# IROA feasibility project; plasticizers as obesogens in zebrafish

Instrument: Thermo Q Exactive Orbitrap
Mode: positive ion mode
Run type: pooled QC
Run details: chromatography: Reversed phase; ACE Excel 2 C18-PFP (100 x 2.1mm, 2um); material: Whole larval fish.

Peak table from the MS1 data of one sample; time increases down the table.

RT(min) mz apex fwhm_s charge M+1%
0.66 422.879 8.0e5 1 - -
0.66 624.848 7.4e5 1 - -
0.66 504.846 6.4e5 1 - -
0.66 692.833 5.3e5 1 - -
0.66 490.868 4.5e5 1 - -
0.66 572.835 4.4e5 1 - -
0.66 438.854 4.0e5 1 - -
0.66 640.824 3.3e5 1 - -
0.66 558.856 2.9e5 1 - -
0.66 626.846 2.3e5 1 - -
0.66 506.843 2.0e5 1 - -
0.66 164.929 1.4e5 1 - -
0.66 300.883 1.2e6 1 - -
0.66 478.843 8.1e5 1 - -
0.66 370.866 5.8e5 1 - -
0.66 546.830 5.2e5 1 - -
0.66 480.841 4.4e5 1 - -
0.66 302.880 4.3e5 1 - -
0.66 614.815 3.9e5 1 - -
0.66 494.815 3.9e5 1 - -
0.66 548.825 3.0e5 1 - -
0.66 496.815 2.9e5 1 - -
0.66 384.845 2.9e5 1 - -
0.66 105.042 2.7e5 4 - -
0.66 562.805 2.7e5 1 - -
0.66 604.788 2.6e5 1 - -
0.66 452.830 2.4e5 1 - -
0.66 564.801 1.8e5 1 - -
0.66 672.775 1.8e5 1 - -
0.66 386.841 1.7e5 1 - -
0.67 358.841 1.1e6 1 - -
0.67 344.866 1.1e6 1 - -
0.67 426.829 8.5e5 1 - -
0.67 412.853 8.4e5 1 - -
0.67 177.061 8.2e5 1 - -
0.67 468.815 6.1e5 1 - -
0.67 470.810 6.0e5 1 - -
0.67 428.826 6.0e5 1 - -
0.67 155.079 4.2e5 3 - -
0.67 536.800 4.2e5 1 - -
0.67 486.786 4.0e5 1 - -
0.67 538.799 3.5e5 1 - -
0.67 596.758 3.3e5 1 - -
0.67 554.770 2.5e5 1 - -
0.67 236.890 2.3e5 2 - -
0.67 316.857 2.3e5 1 - -
0.67 594.758 2.3e5 1 - -
0.67 552.773 2.2e5 1 - -
0.67 612.730 2.2e5 1 - -
0.67 442.804 2.2e5 1 - -
0.67 472.807 2.0e5 1 - -
0.67 346.861 1.9e5 1 - -
0.67 654.715 1.8e5 1 - -
0.67 444.799 1.5e5 1 - -
0.67 664.744 1.5e5 1 - -
0.67 610.734 1.4e5 1 - -
0.67 252.865 1.4e5 2 - -
0.67 414.849 1.3e5 1 - -
0.67 150.932 1.2e6 2 - -
0.67 402.824 1.1e6 1 - -
0.67 400.826 1.1e6 1 - -
0.67 191.077 8.6e5 2 1 7
0.67 360.838 8.1e5 1 - -
0.67 418.797 7.9e5 1 - -
0.67 416.801 7.4e5 1 - -
0.67 460.781 5.4e5 1 - -
0.67 458.783 4.6e5 1 - -
0.67 528.769 3.7e5 1 - -
0.67 484.786 3.4e5 1 - -
0.67 404.821 3.1e5 1 - -
0.67 544.744 2.9e5 1 - -
0.67 420.795 2.9e5 1 - -
0.67 462.780 2.9e5 1 - -
0.67 526.773 2.8e5 1 - -
0.67 374.817 2.8e5 2 - -
0.67 586.729 2.6e5 1 - -
0.67 376.813 2.6e5 1 - -
0.67 171.053 2.4e5 1 - -
0.67 278.875 2.3e5 2 - -
0.67 602.700 2.2e5 1 - -
0.67 542.748 2.0e5 1 - -
0.67 530.765 1.8e5 1 - -
0.67 670.693 1.7e5 1 - -
0.67 588.724 1.7e5 1 - -
0.67 584.728 1.6e5 1 - -
0.67 604.699 1.6e5 1 - -
0.67 546.739 1.5e5 1 - -
0.67 560.716 1.3e5 1 - -
0.67 334.836 1.2e6 2 - -
0.67 332.839 1.1e6 2 - -
0.67 292.852 1.1e6 2 - -
0.67 350.810 1.1e6 2 - -
0.67 392.793 9.7e5 2 - -
0.67 348.812 9.5e5 2 - -
0.67 210.887 8.2e5 2 - -
0.67 390.797 8.0e5 2 - -
0.67 164.909 7.7e5 2 - -
0.67 394.791 5.2e5 2 - -
0.67 476.757 4.7e5 2 - -
0.67 193.034 4.2e5 1 - -
0.67 336.832 3.6e5 2 - -
0.67 474.759 3.6e5 2 - -
0.67 534.713 3.5e5 2 - -
0.67 518.741 3.4e5 2 - -
0.67 308.826 3.2e5 2 - -
0.67 434.771 2.8e5 2 - -
0.67 432.774 2.6e5 2 - -
0.67 478.753 2.6e5 2 - -
0.67 576.697 2.5e5 1 - -
0.67 516.742 2.1e5 2 - -
0.67 536.712 2.0e5 2 - -
0.67 520.737 2.0e5 1 - -
0.67 492.728 1.9e5 2 - -
0.67 578.694 1.8e5 1 - -
0.67 532.719 1.7e5 2 - -
0.67 146.165 1.5e5 1 - -
0.67 660.658 1.5e5 1 - -
0.67 634.657 1.4e5 1 - -
0.67 644.686 1.4e5 1 - -
0.68 408.767 9.7e5 2 - -
0.68 322.810 9.0e5 2 - -
0.68 406.772 7.8e5 2 - -
0.68 268.847 7.6e5 2 - -
0.68 466.728 5.6e5 2 - -
0.68 450.754 5.3e5 2 - -
0.68 410.765 5.2e5 2 - -
0.68 468.724 3.8e5 2 - -
0.68 464.731 3.6e5 2 - -
0.68 448.754 3.4e5 2 - -
0.68 452.749 3.3e5 2 - -
0.68 225.064 3.2e5 2 - -
0.68 508.710 3.2e5 2 - -
0.68 592.672 2.6e5 2 - -
0.68 510.707 2.4e5 2 - -
0.68 566.670 1.8e5 2 - -
0.68 594.670 1.8e5 2 - -
0.68 652.630 1.7e5 2 - -
0.68 550.689 1.6e5 2 - -
0.68 608.644 1.6e5 1 - -
0.68 209.009 1.5e5 1 - -
0.68 650.631 1.4e5 1 - -
0.68 506.713 1.4e5 2 - -
0.68 590.673 1.4e5 2 - -
0.68 636.649 1.3e5 1 - -
0.68 324.807 1.2e6 2 - -
0.68 226.862 9.2e5 2 - -
0.68 382.767 7.8e5 2 - -
0.68 342.779 6.6e5 2 - -
0.68 380.769 5.4e5 2 - -
0.68 384.764 5.2e5 2 - -
0.68 440.722 4.4e5 2 - -
0.68 306.828 3.8e5 2 - -
0.68 442.721 3.7e5 2 - -
0.68 524.688 3.3e5 2 - -
0.68 582.645 2.2e5 2 - -
0.68 500.677 2.1e5 2 - -
0.68 386.760 1.5e5 2 - -
0.68 340.781 1.4e6 2 - -
0.68 338.785 1.0e6 2 - -
0.68 284.819 8.3e5 2 - -
0.68 400.736 7.3e5 2 - -
0.68 142.900 6.8e5 2 - -
0.68 326.804 6.1e5 2 - -
0.68 458.695 4.7e5 2 - -
0.68 516.654 3.1e5 2 - -
0.68 584.640 3.0e5 2 - -
0.68 158.874 2.9e5 2 - -
0.68 526.683 2.8e5 2 - -
0.68 402.733 2.5e5 2 - -
0.68 540.661 2.2e5 2 - -
0.68 600.614 1.7e5 2 - -
0.68 522.687 1.6e5 2 - -
0.68 558.637 1.6e5 1 - -
0.68 518.652 1.6e5 1 - -
0.68 444.719 1.5e5 2 - -
0.68 658.572 1.4e5 1 - -
0.68 502.674 1.3e5 2 - -
0.69 116.891 1.4e6 2 - -
0.69 398.740 1.0e6 2 - -
0.69 298.798 9.2e5 2 - -
0.69 296.799 8.4e5 2 - -
0.69 228.812 6.9e5 2 - -
0.69 356.755 6.6e5 2 - -
0.69 456.698 6.6e5 2 - -
0.69 414.714 6.1e5 2 - -
0.69 396.744 6.0e5 2 - -
0.69 366.785 4.6e5 2 - -
0.69 424.741 4.5e5 2 - -
0.69 416.712 4.3e5 2 - -
0.69 472.671 3.9e5 2 - -
0.69 300.794 3.7e5 2 - -
0.69 358.752 3.6e5 2 - -
0.69 422.745 3.4e5 2 - -
0.69 482.702 3.3e5 2 - -
0.69 412.715 3.3e5 2 - -
0.69 474.671 3.3e5 2 - -
0.69 174.849 3.1e5 2 - -
0.69 151.951 3.1e5 1 - -
0.69 454.700 2.9e5 2 - -
0.69 514.655 2.9e5 2 - -
0.69 426.741 2.7e5 2 - -
0.69 438.727 2.6e5 2 - -
0.69 498.680 2.6e5 2 - -
0.69 460.691 2.4e5 2 - -
0.69 470.675 2.3e5 1 - -
0.69 181.961 2.2e5 2 - -
0.69 368.782 2.2e5 2 - -
0.69 530.631 2.1e5 1 - -
0.69 344.775 2.1e5 2 - -
0.69 490.647 1.9e5 2 - -
0.69 574.615 1.9e5 2 - -
0.69 568.664 1.8e5 2 - -
0.69 572.614 1.8e5 2 - -
0.69 208.972 1.8e5 1 - -
0.69 418.708 1.8e5 1 - -
0.69 598.616 1.7e5 1 - -
0.69 480.704 1.7e5 2 - -
0.69 412.761 1.5e5 2 - -
0.69 590.586 1.5e5 1 - -
0.69 556.639 1.4e5 2 - -
0.69 496.683 1.4e5 1 - -
0.69 512.661 1.4e5 1 - -
0.69 172.851 1.3e6 2 - -
0.69 230.810 8.0e5 2 - -
0.69 290.765 7.5e5 2 - -
0.69 120.003 7.5e5 2 - -
0.69 100.917 5.6e5 2 - -
0.69 135.977 4.8e5 2 - -
0.69 242.836 4.6e5 2 - -
0.69 192.999 4.4e5 2 - -
0.69 354.756 4.4e5 2 - -
0.69 364.788 4.1e5 2 - -
0.69 166.906 3.3e5 2 - -
0.69 284.001 3.0e5 1 - -
0.69 246.784 2.9e5 2 - -
0.69 484.699 2.6e5 2 - -
0.69 351.988 2.3e5 1 - -
0.69 233.986 2.1e5 1 - -
0.69 532.627 2.0e5 1 - -
0.69 488.650 2.0e5 2 - -
0.69 180.883 2.0e5 2 - -
0.69 428.694 2.0e5 2 - -
0.69 542.657 1.9e5 2 - -
0.69 299.974 1.8e5 1 - -
0.69 268.027 1.8e5 1 - -
0.69 476.668 1.7e5 1 - -
0.69 218.042 1.7e5 1 - -
0.69 642.595 1.4e5 2 - -
0.69 186.828 1.4e5 2 - -
0.69 616.591 1.4e5 1 - -
0.69 197.100 1.2e6 1 - -
0.69 235.057 9.3e5 1 - -
0.69 213.074 7.6e5 1 - -
0.69 79.990 6.1e5 3 - -
0.69 201.934 5.1e5 1 - -
0.69 244.786 2.4e5 2 - -
0.69 306.739 2.4e5 2 - -
0.70 165.987 4.5e5 2 - -
0.70 304.742 3.7e5 2 - -
0.70 302.746 2.4e5 2 - -
0.70 364.698 1.5e5 2 - -
0.70 258.818 1.4e6 2 - -
0.70 330.753 1.3e6 2 - -
0.70 286.771 1.1e6 2 - -
0.70 128.032 1.1e6 1 - -
0.70 76.039 1.0e6 1 - -
0.70 314.779 1.0e6 2 - -
0.70 388.709 9.7e5 2 - -
0.70 332.749 9.1e5 2 - -
0.70 390.709 8.7e5 2 - -
0.70 200.859 8.4e5 3 - -
0.70 446.670 7.8e5 2 - -
0.70 328.755 7.6e5 2 - -
0.70 404.685 7.3e5 1 - -
0.70 372.737 6.8e5 2 - -
0.70 316.776 6.4e5 2 - -
0.70 448.667 6.3e5 2 - -
0.70 406.682 6.1e5 2 - -
0.70 346.726 6.0e5 2 - -
0.70 312.783 5.8e5 2 - -
0.70 386.714 5.6e5 2 - -
0.70 374.734 5.0e5 2 - -
0.70 464.641 4.9e5 1 - -
0.70 430.692 4.7e5 2 - -
0.70 462.643 4.6e5 2 - -
0.70 348.723 4.2e5 2 - -
0.70 432.691 4.1e5 2 - -
0.70 392.705 3.9e5 2 - -
0.70 344.729 3.8e5 2 - -
0.70 133.097 3.8e5 1 - -
0.70 276.789 3.7e5 2 - -
0.70 506.626 3.7e5 1 - -
0.70 450.663 3.5e5 2 - -
0.70 334.746 3.5e5 2 - -
0.70 504.626 3.4e5 1 - -
0.70 402.687 3.4e5 2 - -
0.70 444.671 3.3e5 1 - -
0.70 370.740 3.2e5 2 - -
0.70 520.602 3.1e5 1 - -
0.70 522.597 2.9e5 1 - -
0.70 408.678 2.9e5 2 - -
0.70 466.638 2.7e5 2 - -
0.70 422.657 2.4e5 1 - -
0.70 508.623 2.4e5 1 - -
0.70 257.998 2.4e5 1 - -
0.70 420.657 2.4e5 1 - -
0.70 580.559 2.3e5 1 - -
0.70 292.762 2.3e5 2 - -
0.70 564.584 2.3e5 2 - -
0.70 524.597 2.2e5 1 - -
0.70 362.700 2.2e5 2 - -
0.70 566.580 2.2e5 1 - -
0.70 434.689 2.1e5 2 - -
0.70 578.560 2.0e5 1 - -
0.70 273.972 1.8e5 1 - -
0.70 582.555 1.8e5 1 - -
0.70 318.772 1.7e5 2 - -
0.70 562.584 1.7e5 1 - -
0.70 480.615 1.7e5 1 - -
0.70 460.644 1.7e5 1 - -
0.70 478.619 1.6e5 1 - -
0.70 209.090 1.5e5 3 - -
0.70 492.648 1.5e5 2 - -
0.70 538.574 1.5e5 1 - -
0.70 624.537 1.5e5 1 - -
0.70 350.720 1.5e5 2 - -
0.70 360.702 1.3e5 1 - -
0.70 536.576 1.3e5 1 - -
0.70 171.016 8.8e5 1 - -
0.70 157.073 5.9e5 1 - -
0.70 116.070 4.6e5 1 - -
0.70 301.876 2.7e5 1 - -
0.70 112.087 2.3e5 1 - -
0.70 376.731 2.1e5 2 - -
0.70 287.899 2.0e5 1 - -
0.70 82.052 1.8e5 1 - -
0.70 343.860 1.8e5 1 - -
0.70 361.832 1.5e5 1 - -
0.71 134.019 1.4e6 1 - -
0.71 185.960 1.2e6 2 - -
0.71 227.113 1.0e6 2 - -
0.71 112.037 8.4e5 1 - -
0.71 205.154 6.1e5 1 - -
0.71 177.024 5.1e5 2 - -
0.71 227.943 5.0e5 1 - -
0.71 163.977 5.0e5 2 - -
0.71 378.924 4.5e5 1 - -
0.71 264.972 4.4e5 1 - -
0.71 187.118 3.9e5 1 - -
0.71 376.928 3.8e5 1 - -
0.71 285.903 3.4e5 1 - -
0.71 243.917 3.1e5 1 - -
0.71 334.943 2.9e5 1 - -
0.71 158.021 2.5e5 1 - -
0.71 224.113 2.5e5 2 - -
0.71 149.993 2.4e5 2 - -
0.71 303.873 2.2e5 1 - -
0.71 336.940 2.0e5 1 - -
0.71 221.042 1.9e5 2 - -
0.71 324.926 1.9e5 1 - -
0.71 494.840 1.8e5 1 - -
0.71 245.915 1.8e5 1 - -
0.71 229.941 1.7e5 1 - -
0.71 359.834 1.5e5 1 - -
0.71 345.858 1.4e5 1 - -
0.71 183.110 1.4e5 1 - -
0.71 249.936 1.4e5 1 - -
0.71 318.968 1.2e6 1 - -
0.71 248.998 7.4e5 1 - -
0.71 320.966 7.4e5 1 - -
0.71 180.003 6.9e5 1 - -
0.71 205.117 4.9e5 2 - -
0.71 276.984 4.1e5 1 - -
0.71 221.988 3.3e5 1 - -
0.71 184.072 3.3e5 1 - -
0.71 225.033 3.1e5 2 - -
0.71 306.956 3.0e5 1 - -
0.71 322.930 2.8e5 1 - -
0.71 250.996 2.6e5 1 - -
0.71 237.962 2.6e5 1 - -
0.71 222.987 2.3e5 2 - -
0.71 308.953 2.0e5 1 - -
0.71 266.968 1.9e5 1 - -
0.71 176.115 1.8e5 2 - -
0.71 366.912 1.7e5 1 - -
0.71 392.900 1.5e5 1 - -
0.71 394.899 1.4e5 1 - -
0.71 364.915 1.4e5 1 - -
0.71 350.048 3.8e5 1 - -
0.71 371.103 1.8e5 1 - -
0.71 278.982 1.8e5 1 - -
0.71 408.007 1.4e5 1 - -
0.72 316.055 3.4e5 1 - -
0.72 338.034 2.3e5 1 - -
0.72 359.090 2.3e5 1 - -
0.72 174.123 1.9e5 2 - -
0.72 328.066 1.7e5 1 - -
0.72 101.071 6.1e5 3 - -
0.72 215.069 4.5e5 2 - -
0.72 154.047 3.7e5 3 - -
